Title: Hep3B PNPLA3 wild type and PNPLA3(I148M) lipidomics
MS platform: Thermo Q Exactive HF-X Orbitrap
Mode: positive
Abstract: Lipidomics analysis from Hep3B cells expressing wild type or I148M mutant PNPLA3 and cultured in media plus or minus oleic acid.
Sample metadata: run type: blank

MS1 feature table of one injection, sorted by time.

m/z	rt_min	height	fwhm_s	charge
327.251	10.55	1.3e5	19	-
680.441	10.55	9.6e4	17	-
225.196	10.55	9.3e4	13	-
269.136	10.55	8.8e4	6	-
272.185	10.55	8.5e4	6	-
650.593	10.57	1.6e5	26	-
816.782	10.57	1.3e5	25	-
753.664	10.57	1.3e5	24	-
316.248	10.57	1.2e5	7	-
399.308	10.57	1.1e5	61	-
1371.244	10.57	1.0e5	16	-
302.790	10.57	1.0e5	16	-
265.216	10.57	1.0e5	62	-
283.263	10.57	9.8e4	35	-
624.417	10.58	1.6e5	30	-
649.651	10.58	1.3e5	24	-
207.159	10.58	1.2e5	138	-
558.448	10.58	9.0e4	9	-
805.721	10.60	1.5e5	9	-
313.236	10.60	1.3e5	52	-
724.731	10.60	1.3e5	20	-
348.202	10.60	9.3e4	51	-
271.190	10.60	7.8e4	96	-
690.901	10.61	1.9e5	24	-
686.558	10.61	1.4e5	22	-
834.220	10.61	1.1e5	16	-
725.655	10.61	1.1e5	56	-
288.180	10.61	8.9e4	121	-
271.169	10.61	8.8e4	15	-
274.164	10.61	8.7e4	10	-
319.284	10.61	8.6e4	12	-
719.612	10.61	8.2e4	14	-
262.165	10.61	8.1e4	10	-
294.243	10.61	7.6e4	100	-
738.743	10.63	1.3e5	22	-
788.724	10.63	1.2e5	16	-
667.449	10.63	1.1e5	15	-
694.618	10.63	1.0e5	12	-
767.678	10.63	1.0e5	11	-
218.139	10.63	8.9e4	278	-
438.227	10.63	8.0e4	6	-
486.867	10.63	7.9e4	6	-
711.717	10.64	1.6e5	12	-
706.593	10.64	1.3e5	22	-
293.210	10.64	1.3e5	9	-
221.154	10.64	1.2e5	119	-
281.295	10.64	1.2e5	48	-
305.157	10.64	1.2e5	10	-
302.269	10.64	9.6e4	155	-
723.708	10.66	1.7e5	19	-
384.295	10.66	1.6e5	25	-
804.717	10.66	1.4e5	28	-
1393.226	10.66	1.2e5	18	-
718.530	10.66	9.3e4	6	-
849.633	10.66	8.6e4	17	-
835.219	10.67	1.2e5	16	-
252.909	10.67	1.1e5	12	-
209.117	10.67	1.0e5	52	-
304.175	10.67	9.5e4	24	-
818.734	10.67	9.2e4	12	-
409.198	10.67	8.9e4	8	-
558.422	10.67	8.4e4	19	-
294.227	10.67	7.8e4	46	-
751.633	10.69	1.2e5	93	-
742.682	10.69	9.5e4	11	-
224.128	10.69	8.0e4	6	-
224.185	10.69	7.8e4	6	-
254.031	10.69	7.7e4	8	-
540.535	10.71	1.2e5	46	-
748.570	10.71	1.2e5	12	-
309.227	10.71	1.1e5	30	-
418.880	10.71	1.1e5	42	-
542.453	10.74	8.7e4	24	-
239.128	10.74	8.5e4	8	-
794.806	10.74	7.6e4	4	-
711.697	10.75	1.7e5	24	-
567.492	10.75	1.5e5	122	-
660.488	10.75	9.9e4	50	-
667.579	10.75	9.7e4	11	-
496.385	10.75	9.7e4	19	-
272.155	10.75	8.4e4	9	-
243.019	10.75	8.0e4	9	-
256.154	10.77	8.2e4	38	-
690.527	10.77	7.6e4	20	-
331.208	10.79	1.4e5	38	-
257.173	10.79	8.5e4	19	-
216.196	10.80	1.1e5	58	-
208.133	10.80	8.5e4	15	-
210.112	10.80	8.5e4	48	-
283.190	10.82	7.8e4	19	-
272.185	10.83	8.5e4	10	-
305.157	10.84	1.0e5	42	-
548.525	10.84	8.6e4	19	-
342.300	10.86	1.0e5	39	-
402.336	10.86	8.9e4	8	-
240.181	10.86	8.5e4	35	-
281.211	10.86	8.3e4	6	-
629.372	10.86	7.9e4	12	-
211.169	10.86	7.8e4	9	-
325.272	10.88	9.0e4	36	-
